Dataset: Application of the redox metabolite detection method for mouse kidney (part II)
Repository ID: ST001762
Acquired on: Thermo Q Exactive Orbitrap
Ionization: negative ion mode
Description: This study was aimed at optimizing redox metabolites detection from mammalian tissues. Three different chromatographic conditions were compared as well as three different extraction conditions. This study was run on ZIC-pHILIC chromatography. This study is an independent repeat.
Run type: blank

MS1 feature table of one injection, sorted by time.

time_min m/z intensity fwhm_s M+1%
19.38 450.817 2.4e4 9 -
19.38 316.883 2.4e4 6 -
19.40 548.796 2.4e4 21 -
19.40 442.832 3.9e4 4 -
19.40 150.002 3.3e4 16 -
19.40 410.825 3.2e4 4 -
19.40 449.828 2.9e4 7 -
19.40 156.921 2.9e4 9 -
19.40 265.164 2.6e4 4 -
19.40 554.806 2.5e4 4 -
19.40 249.171 2.5e4 4 -
19.43 149.097 4.2e4 42 -
19.43 308.883 4.0e4 4 -
19.43 185.118 3.9e4 33 -
19.43 187.098 3.9e4 18 -
19.43 117.056 3.8e4 19 -
19.43 159.066 2.9e4 10 -
19.43 405.847 2.8e4 12 -
19.43 223.134 2.7e4 15 -
19.43 163.077 2.7e4 9 -
19.45 280.207 2.8e4 18 -
19.45 113.024 4.0e4 109 -
19.45 161.009 3.9e4 10 -
19.45 416.854 3.8e4 6 -
19.45 220.147 3.2e4 17 -
19.45 227.071 2.9e4 10 -
19.45 173.970 2.6e4 7 -
19.45 107.934 2.4e4 15 -
19.45 125.061 2.4e4 15 -
19.48 366.889 3.5e4 47 -
19.48 154.972 3.4e4 15 -
19.48 114.952 3.3e4 22 -
19.48 438.835 3.2e4 9 -
19.48 446.825 2.8e4 7 -
19.48 385.857 2.4e4 6 -
19.50 421.851 2.9e4 4 -
19.50 414.846 3.4e4 8 -
19.50 582.783 3.3e4 4 -
19.50 348.882 3.3e4 12 -
19.50 150.002 2.9e4 45 -
19.50 86.025 2.5e4 6 -
19.53 323.874 4.5e4 12 -
19.53 290.888 3.7e4 4 -
19.53 137.024 3.6e4 15 -
19.53 293.891 3.5e4 4 -
19.53 425.844 3.1e4 4 -
19.53 353.865 2.9e4 14 -
19.53 103.999 2.8e4 10 -
19.53 199.098 2.4e4 13 -
19.53 542.791 2.4e4 9 -
19.55 352.864 3.5e4 6 -
19.55 194.082 3.5e4 55 -
19.55 474.832 3.2e4 6 -
19.55 118.933 3.0e4 13 -
19.55 173.082 3.0e4 6 -
19.55 213.143 2.9e4 24 -
19.55 292.192 2.7e4 4 -
19.55 532.819 2.5e4 4 -
19.55 221.155 2.4e4 4 -
19.55 298.914 2.4e4 9 -
19.58 408.859 4.7e4 9 -
19.58 522.805 4.2e4 14 -
19.58 606.780 3.4e4 12 -
19.58 127.040 3.2e4 73 -
19.58 333.880 3.1e4 4 -
19.58 72.970 3.1e4 12 -
19.58 282.911 3.1e4 3 -
19.58 362.855 2.5e4 9 -
19.58 824.729 2.5e4 7 -
19.60 340.909 5.2e4 15 -
19.60 461.842 3.4e4 3 -
19.60 166.023 3.4e4 16 -
19.60 246.943 3.2e4 4 -
19.60 272.922 3.1e4 18 -
19.60 555.798 3.1e4 6 -
19.60 422.858 3.0e4 4 -
19.60 464.813 2.9e4 7 -
19.60 157.051 2.8e4 7 -
19.63 417.856 4.8e4 18 -
19.63 221.155 3.1e4 3 -
19.63 199.098 2.9e4 12 -
19.63 93.018 2.7e4 9 -
19.63 160.965 2.6e4 7 -
19.63 363.861 2.4e4 7 -
19.65 449.832 4.6e4 6 -
19.65 265.148 3.9e4 24 -
19.65 240.950 3.8e4 14 -
19.65 424.854 3.4e4 7 -
19.65 223.134 2.8e4 7 -
19.65 370.872 2.6e4 4 -
19.65 484.851 2.5e4 12 -
19.65 247.912 2.4e4 7 -
19.68 488.830 5.4e4 16 -
19.68 450.842 4.7e4 10 -
19.68 368.871 4.6e4 40 -
19.68 197.987 3.6e4 31 -
19.68 154.087 3.2e4 45 -
19.68 185.118 2.9e4 12 -
19.68 446.827 2.7e4 5 -
19.68 628.773 2.7e4 15 -
